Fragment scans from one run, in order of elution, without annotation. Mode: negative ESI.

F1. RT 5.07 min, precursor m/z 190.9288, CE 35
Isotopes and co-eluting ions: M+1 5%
ms2 = [(146.870, 100)]

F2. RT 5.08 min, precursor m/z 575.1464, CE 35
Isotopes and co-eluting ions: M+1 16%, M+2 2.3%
ms2 = [(424.756, 27), (431.244, 35), (457.010, 61), (484.807, 79), (528.748, 54), (531.040, 82), (553.387, 100), (556.861, 35), (566.046, 41), (566.805, 27)]

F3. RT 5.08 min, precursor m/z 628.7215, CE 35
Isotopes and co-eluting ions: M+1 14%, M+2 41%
ms2 = [(465.891, 23), (483.018, 41), (496.796, 20), (538.710, 17), (539.836, 13), (582.196, 91), (582.831, 10), (595.956, 45), (610.220, 100), (610.892, 17)]

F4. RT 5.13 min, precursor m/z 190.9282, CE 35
ms2 = [(146.942, 100)]

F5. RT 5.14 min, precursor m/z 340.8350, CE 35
ms2 = [(178.971, 19), (207.091, 6), (208.087, 8), (250.745, 11), (278.957, 7), (280.262, 9), (294.925, 28), (296.846, 100), (313.302, 5), (323.095, 29)]

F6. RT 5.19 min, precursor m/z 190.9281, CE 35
ms2 = [(102.967, 39), (109.043, 18), (131.019, 50), (144.963, 12), (160.891, 30), (162.083, 20), (163.093, 92), (173.049, 20), (175.807, 100)]

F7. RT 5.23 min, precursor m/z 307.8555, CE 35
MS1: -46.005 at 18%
ms2 = [(217.906, 4), (261.907, 3), (263.804, 100)]

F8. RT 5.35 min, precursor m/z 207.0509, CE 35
ms2 = [(143.036, 4), (161.012, 100), (162.896, 91), (189.096, 4)]

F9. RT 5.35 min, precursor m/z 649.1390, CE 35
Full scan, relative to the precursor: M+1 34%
ms2 = [(431.160, 9), (502.880, 12), (504.787, 5), (559.801, 10), (564.547, 5), (584.565, 5), (602.891, 13), (605.220, 100), (625.777, 5), (626.420, 8)]

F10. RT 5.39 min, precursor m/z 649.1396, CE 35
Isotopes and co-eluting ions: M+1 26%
ms2 = [(313.212, 6), (500.989, 6), (502.983, 7), (543.903, 12), (561.713, 11), (602.601, 21), (604.782, 17), (605.414, 100), (626.154, 32), (630.750, 10)]

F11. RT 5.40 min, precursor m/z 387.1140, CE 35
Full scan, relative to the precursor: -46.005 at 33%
ms2 = [(241.892, 3), (341.122, 100), (368.870, 5)]

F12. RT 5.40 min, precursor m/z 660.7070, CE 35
ms2 = [(262.883, 11), (352.839, 100), (570.787, 23), (572.233, 6), (592.843, 12), (598.360, 6), (614.076, 29), (628.225, 10), (642.492, 17), (643.110, 16)]

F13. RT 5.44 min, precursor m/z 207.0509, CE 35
ms2 = [(161.014, 97), (162.963, 100), (179.187, 6)]

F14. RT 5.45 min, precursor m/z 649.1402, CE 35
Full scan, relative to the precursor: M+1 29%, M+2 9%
ms2 = [(529.360, 6), (559.015, 8), (560.520, 17), (582.242, 8), (602.659, 15), (605.287, 100), (616.761, 7), (618.079, 8), (626.525, 8), (630.444, 7)]

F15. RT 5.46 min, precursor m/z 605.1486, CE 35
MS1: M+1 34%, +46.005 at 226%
ms2 = [(269.175, 100), (290.969, 4), (367.329, 5), (455.119, 3), (458.740, 4), (459.739, 11), (473.230, 49), (545.219, 26), (558.745, 4), (563.325, 89)]

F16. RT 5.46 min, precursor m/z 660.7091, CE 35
ms2 = [(235.027, 9), (262.958, 22), (352.991, 100), (473.050, 7), (570.657, 21), (613.924, 6), (614.777, 24), (629.335, 7), (632.701, 6), (637.235, 10)]

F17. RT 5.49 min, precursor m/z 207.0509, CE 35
ms2 = [(161.011, 100), (162.926, 85)]

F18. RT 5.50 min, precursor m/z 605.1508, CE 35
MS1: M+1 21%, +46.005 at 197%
ms2 = [(269.154, 100), (311.060, 6), (431.356, 4), (459.953, 3), (473.281, 23), (474.058, 4), (545.153, 42), (558.689, 8), (559.800, 6), (563.323, 58)]

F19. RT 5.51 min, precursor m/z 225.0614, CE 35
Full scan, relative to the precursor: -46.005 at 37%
ms2 = [(150.939, 3), (152.968, 4), (154.005, 4), (154.854, 5), (179.063, 100), (180.896, 32), (189.142, 4), (205.003, 4), (206.880, 34), (208.980, 4)]

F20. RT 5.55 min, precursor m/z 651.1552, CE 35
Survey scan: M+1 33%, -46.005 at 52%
ms2 = [(465.412, 39), (472.536, 20), (507.080, 40), (577.917, 45), (578.727, 41), (589.883, 53), (605.920, 61), (608.536, 23), (631.698, 100), (633.638, 24)]

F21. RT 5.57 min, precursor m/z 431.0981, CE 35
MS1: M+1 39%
ms2 = [(268.099, 4), (269.055, 100), (270.228, 5), (336.700, 4), (371.100, 6), (384.684, 10), (385.441, 3), (386.998, 7), (391.181, 3), (411.176, 6)]

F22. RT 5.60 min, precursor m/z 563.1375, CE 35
ms2 = [(269.045, 100), (311.086, 4), (431.207, 15), (443.253, 7)]

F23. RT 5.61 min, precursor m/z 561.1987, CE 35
ms2 = [(219.068, 11), (326.676, 29), (380.919, 9), (470.894, 19), (486.845, 25), (514.994, 100), (525.303, 9), (538.587, 21), (543.011, 31), (543.730, 10)]

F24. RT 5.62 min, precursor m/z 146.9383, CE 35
ms2 = [(98.866, 19), (100.899, 100), (106.954, 17), (119.011, 40), (129.064, 49)]

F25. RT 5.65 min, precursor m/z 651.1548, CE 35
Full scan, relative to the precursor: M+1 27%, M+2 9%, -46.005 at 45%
ms2 = [(506.166, 63), (562.764, 30), (580.502, 43), (587.722, 32), (605.505, 45), (606.152, 53), (612.264, 100), (615.864, 29), (628.765, 96), (629.990, 53)]

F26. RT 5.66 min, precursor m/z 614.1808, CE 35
ms2 = [(314.178, 100), (407.893, 22), (443.779, 50), (523.719, 54), (551.734, 21), (567.867, 74), (583.530, 25), (584.499, 21), (591.305, 53), (596.280, 21)]

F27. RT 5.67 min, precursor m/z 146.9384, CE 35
ms2 = [(102.912, 100)]

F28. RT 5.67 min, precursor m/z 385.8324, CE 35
ms2 = [(239.907, 18), (297.840, 28), (322.152, 17), (337.417, 40), (341.866, 100), (360.075, 24), (362.360, 43), (367.898, 39), (370.201, 15), (377.407, 16)]

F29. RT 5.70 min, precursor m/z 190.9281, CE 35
ms2 = [(146.856, 100)]

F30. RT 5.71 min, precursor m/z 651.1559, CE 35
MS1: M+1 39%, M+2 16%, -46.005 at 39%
ms2 = [(488.783, 22), (534.254, 9), (534.965, 10), (540.845, 10), (562.866, 28), (564.280, 21), (577.709, 10), (584.047, 17), (605.777, 100), (630.292, 16)]

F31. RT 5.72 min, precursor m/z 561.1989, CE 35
ms2 = [(297.093, 47), (356.676, 24), (415.004, 62), (431.146, 23), (437.113, 25), (470.847, 9), (488.112, 14), (514.910, 100), (515.942, 14), (542.298, 8)]

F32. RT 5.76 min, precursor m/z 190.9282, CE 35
ms2 = [(146.826, 100)]

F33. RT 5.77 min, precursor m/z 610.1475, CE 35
ms2 = [(316.037, 18), (464.948, 11), (519.924, 30), (521.889, 23), (564.616, 25), (566.848, 100), (573.372, 13), (579.686, 22), (586.675, 25), (591.628, 20)]

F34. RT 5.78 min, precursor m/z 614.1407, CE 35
ms2 = [(200.191, 12), (435.800, 44), (447.909, 13), (452.376, 17), (483.533, 19), (523.505, 89), (526.753, 15), (569.644, 33), (571.098, 100), (595.687, 39)]

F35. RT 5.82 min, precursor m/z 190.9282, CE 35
ms2 = [(146.842, 100)]

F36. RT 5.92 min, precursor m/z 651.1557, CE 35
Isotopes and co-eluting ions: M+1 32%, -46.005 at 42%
ms2 = [(517.882, 17), (563.205, 26), (570.773, 28), (576.891, 39), (588.656, 8), (604.583, 100), (605.497, 27), (606.360, 29), (607.428, 55), (632.505, 30)]

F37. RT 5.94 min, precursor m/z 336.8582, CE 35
ms2 = [(146.956, 12), (190.939, 99), (246.809, 3), (290.129, 9), (290.867, 5), (292.900, 100)]

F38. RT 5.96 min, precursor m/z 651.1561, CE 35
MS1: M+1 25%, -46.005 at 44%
ms2 = [(531.433, 54), (561.457, 13), (562.900, 16), (583.793, 18), (588.622, 27), (604.833, 100), (605.449, 26), (623.678, 14), (627.696, 16), (628.834, 63)]

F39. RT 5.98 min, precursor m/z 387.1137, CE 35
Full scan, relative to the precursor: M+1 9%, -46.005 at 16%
ms2 = [(241.891, 5), (341.068, 100), (368.895, 8)]

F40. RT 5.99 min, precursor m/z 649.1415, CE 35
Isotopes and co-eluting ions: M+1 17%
ms2 = [(556.902, 7), (559.008, 6), (560.647, 13), (574.320, 3), (603.031, 4), (605.334, 100), (615.855, 3), (625.604, 24), (630.764, 15)]

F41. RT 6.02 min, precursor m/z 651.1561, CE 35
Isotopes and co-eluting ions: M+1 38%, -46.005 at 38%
ms2 = [(449.856, 16), (518.440, 24), (566.701, 16), (604.846, 100), (605.553, 45), (620.557, 33), (628.410, 75), (629.794, 71), (633.341, 52), (644.794, 16)]

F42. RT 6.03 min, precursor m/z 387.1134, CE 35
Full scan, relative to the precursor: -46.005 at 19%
ms2 = [(341.146, 100)]

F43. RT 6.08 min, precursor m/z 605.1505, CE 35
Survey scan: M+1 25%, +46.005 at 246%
ms2 = [(269.096, 100), (310.951, 3), (411.355, 3), (443.153, 3), (459.749, 7), (473.280, 22), (545.211, 24), (558.569, 4), (559.550, 5), (563.282, 53)]

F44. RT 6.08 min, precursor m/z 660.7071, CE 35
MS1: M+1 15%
ms2 = [(262.716, 8), (264.997, 6), (352.971, 100), (563.281, 4), (570.820, 5), (592.807, 7), (614.321, 14), (615.232, 13), (638.058, 9), (643.339, 7)]

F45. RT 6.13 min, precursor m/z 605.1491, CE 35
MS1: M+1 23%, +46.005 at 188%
ms2 = [(269.116, 100), (311.278, 4), (455.188, 5), (473.272, 38), (516.514, 4), (545.238, 42), (558.825, 4), (563.289, 76)]

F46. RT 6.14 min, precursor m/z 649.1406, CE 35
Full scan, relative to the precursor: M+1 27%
ms2 = [(559.207, 6), (560.896, 8), (575.004, 6), (575.888, 6), (589.288, 7), (602.612, 14), (603.648, 12), (605.214, 100), (617.206, 8), (625.466, 23)]

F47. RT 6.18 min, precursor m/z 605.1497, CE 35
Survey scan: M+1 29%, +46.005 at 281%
ms2 = [(269.128, 100), (311.077, 3), (443.124, 4), (455.272, 3), (473.207, 26), (515.440, 3), (545.212, 33), (558.799, 5), (563.281, 54)]

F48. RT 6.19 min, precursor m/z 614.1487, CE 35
ms2 = [(387.287, 63), (523.689, 100), (545.785, 32), (567.804, 32), (568.549, 39), (570.586, 33), (571.269, 32), (574.545, 29), (590.609, 33), (595.927, 31)]

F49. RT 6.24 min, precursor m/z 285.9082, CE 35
ms2 = [(239.897, 100), (242.079, 8)]

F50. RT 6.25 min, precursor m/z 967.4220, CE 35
ms2 = [(877.364, 22), (920.744, 69), (921.707, 19), (949.769, 29), (950.949, 20), (957.753, 100)]

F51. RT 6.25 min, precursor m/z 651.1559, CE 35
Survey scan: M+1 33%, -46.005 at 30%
ms2 = [(506.691, 30), (562.691, 61), (564.070, 7), (594.954, 9), (598.578, 7), (605.695, 100), (609.487, 24), (610.814, 14), (629.859, 32), (642.417, 9)]

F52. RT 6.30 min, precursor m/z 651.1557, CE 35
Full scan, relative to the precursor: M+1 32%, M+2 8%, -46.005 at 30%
ms2 = [(347.867, 7), (395.109, 14), (562.730, 83), (564.834, 12), (578.847, 16), (589.752, 10), (605.836, 29), (608.166, 100), (620.554, 14), (629.100, 58)]

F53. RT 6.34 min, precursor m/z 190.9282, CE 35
ms2 = [(146.943, 100)]

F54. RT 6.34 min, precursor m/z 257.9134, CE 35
ms2 = [(127.968, 7), (168.126, 5), (186.158, 5), (198.101, 8), (211.887, 55), (213.011, 14), (213.911, 66), (222.086, 6), (239.202, 7), (239.959, 100)]

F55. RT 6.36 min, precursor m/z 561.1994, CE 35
ms2 = [(414.311, 23), (416.911, 13), (428.655, 13), (470.986, 100), (486.015, 21), (500.001, 20), (514.617, 39), (515.946, 27), (542.868, 15), (543.724, 19)]

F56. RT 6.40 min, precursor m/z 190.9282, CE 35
ms2 = [(146.876, 100)]

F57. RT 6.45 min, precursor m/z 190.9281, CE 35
ms2 = [(146.838, 100)]

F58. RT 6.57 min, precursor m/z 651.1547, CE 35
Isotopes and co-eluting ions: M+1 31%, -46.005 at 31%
ms2 = [(343.064, 45), (397.225, 20), (561.501, 42), (562.519, 42), (576.556, 36), (583.850, 19), (604.915, 100), (605.697, 55), (607.806, 41), (619.647, 23)]

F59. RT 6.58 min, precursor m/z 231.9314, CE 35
ms2 = [(187.893, 100)]

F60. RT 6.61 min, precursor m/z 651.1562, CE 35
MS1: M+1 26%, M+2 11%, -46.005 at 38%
ms2 = [(330.777, 54), (342.706, 9), (543.153, 13), (560.825, 26), (562.718, 10), (563.541, 14), (576.726, 10), (604.985, 100), (606.393, 44), (607.462, 24)]

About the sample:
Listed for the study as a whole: Petroselinum crispum, blank sample
Acquired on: LTQ-FT (Thermo Fisher Scientific)
Sample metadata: treatment: cultivation shelf grown; tissue: root; cultivar: Paramount
Project: LC-MS analysis of parsley
Repository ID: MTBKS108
